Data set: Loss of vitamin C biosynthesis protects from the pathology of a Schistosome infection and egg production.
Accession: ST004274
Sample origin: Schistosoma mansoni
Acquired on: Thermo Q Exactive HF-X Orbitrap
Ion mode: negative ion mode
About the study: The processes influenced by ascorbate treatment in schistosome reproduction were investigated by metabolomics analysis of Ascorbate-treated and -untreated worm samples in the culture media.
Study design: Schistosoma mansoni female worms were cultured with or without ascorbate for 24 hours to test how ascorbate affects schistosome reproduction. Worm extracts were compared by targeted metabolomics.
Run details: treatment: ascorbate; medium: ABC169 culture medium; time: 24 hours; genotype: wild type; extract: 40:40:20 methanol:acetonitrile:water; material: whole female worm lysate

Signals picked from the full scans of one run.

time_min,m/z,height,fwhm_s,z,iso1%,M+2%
8.02,362.996,1.6e5,24,-,-,-
8.02,371.056,1.0e5,9,-,-,-
8.02,356.976,9.3e4,18,-,-,-
8.02,175.032,9.3e4,14,-,-,-
8.02,123.904,8.8e4,9,-,-,-
8.04,183.049,1.0e6,25,-,-,-
8.04,351.057,4.6e5,8,-,-,-
8.04,345.937,2.7e5,26,-,-,-
8.04,131.083,2.7e5,9,-,-,-
8.04,255.238,2.7e5,11,-,-,-
8.04,171.078,2.7e5,10,-,-,-
8.04,530.150,1.5e5,18,-,-,-
8.04,364.060,1.4e5,9,-,-,-
8.04,233.030,9.8e4,17,-,-,-
8.04,397.103,9.6e4,6,-,-,-
8.06,242.080,2.2e6,9,1,9,-
8.06,371.083,2.1e6,9,-,-,-
8.06,357.077,2.0e6,8,-,-,-
8.06,119.017,1.5e6,14,-,-,-
8.06,168.043,1.5e6,9,-,-,-
8.06,363.097,1.4e6,10,-,-,-
8.06,174.017,1.3e6,24,-,-,-
8.06,115.004,9.0e5,16,-,-,-
8.06,364.067,6.2e5,9,-,-,-
8.06,370.087,5.3e5,9,-,-,-
8.06,174.088,3.8e5,11,-,-,-
8.06,179.038,2.1e5,17,-,-,-
8.06,358.047,2.0e5,8,-,-,-
8.06,243.028,1.5e5,6,-,-,-
8.06,550.090,1.4e5,5,-,-,-
8.06,116.934,1.1e5,18,-,-,-
8.06,312.061,9.4e4,10,-,-,-
8.08,693.120,7.6e5,8,1,20,-
8.08,359.043,7.0e5,9,1,16,-
8.08,531.147,4.2e5,26,-,-,-
8.08,428.059,4.0e5,11,-,-,-
8.08,259.022,3.7e5,24,-,-,-
8.08,522.087,3.1e5,9,-,-,-
8.08,370.080,2.3e5,8,-,-,-
8.08,256.094,1.7e5,9,-,-,-
8.08,179.034,1.6e5,17,-,-,-
8.08,218.086,1.6e5,21,-,-,-
8.08,239.051,1.3e5,26,-,-,-
8.08,95.014,1.3e5,32,-,-,-
8.08,182.059,1.3e5,6,-,-,-
8.08,86.515,1.1e5,9,-,-,-
8.08,155.037,1.0e5,22,-,-,-
8.08,367.052,9.9e4,13,-,-,-
8.08,202.026,8.3e4,20,-,-,-
8.10,181.090,1.1e6,5,-,-,-
8.10,528.108,5.0e5,9,-,-,-
8.10,181.051,3.1e5,17,-,-,-
8.10,384.012,1.8e5,10,-,-,-
8.10,277.033,1.7e5,11,-,-,-
8.10,175.031,1.5e5,15,-,-,-
8.10,444.033,1.4e5,9,-,-,-
8.10,406.023,1.2e5,14,-,-,-
8.10,86.516,9.0e4,9,-,-,-
8.12,688.173,1.7e6,8,1,31,-
8.12,347.053,7.8e5,10,-,-,-
8.12,653.140,4.4e5,7,-,-,-
8.12,296.087,2.7e5,8,-,-,-
8.12,715.101,2.4e5,8,-,-,-
8.12,281.088,1.9e5,16,-,-,-
8.12,664.118,1.9e5,17,-,-,-
8.12,83.014,1.6e5,9,-,-,-
8.12,293.038,1.6e5,6,-,-,-
8.12,271.013,1.3e5,18,-,-,-
8.12,319.044,1.2e5,23,-,-,-
8.12,245.078,1.1e5,10,-,-,-
8.12,480.183,1.1e5,8,-,-,-
8.12,323.098,1.0e5,17,-,-,-
8.12,522.153,9.4e4,19,-,-,-
8.12,275.102,9.4e4,5,-,-,-
8.12,371.015,8.9e4,8,-,-,-
8.12,155.071,8.7e4,13,-,-,-
8.14,74.025,1.1e6,6,-,-,-
8.14,307.115,4.3e5,16,-,-,-
8.14,523.161,4.2e5,19,-,-,-
8.14,346.045,3.5e5,8,-,-,-
8.14,424.033,3.2e5,11,-,-,-
8.14,368.038,3.0e5,14,-,-,-
8.14,403.556,2.7e5,9,-,-,-
8.14,263.077,2.4e5,10,-,-,-
8.14,216.051,2.3e5,21,-,-,-
8.14,675.122,2.2e5,8,-,-,-
8.14,517.141,2.2e5,8,-,-,-
8.14,297.083,1.9e5,9,-,-,-
8.14,159.066,1.8e5,49,-,-,-
8.14,95.980,1.5e5,44,-,-,-
8.14,119.011,1.4e5,6,-,-,-
8.14,423.030,1.1e5,16,-,-,-
8.14,328.115,1.1e5,7,-,-,-
8.14,203.023,9.2e4,18,-,-,-
8.14,158.082,8.4e4,39,-,-,-
8.16,78.959,2.3e6,13,-,-,-
8.16,344.033,4.6e5,10,-,-,-
8.16,303.070,4.4e5,27,-,-,-
8.16,683.226,4.2e5,9,1,37,-
8.16,423.112,2.1e5,15,-,-,-
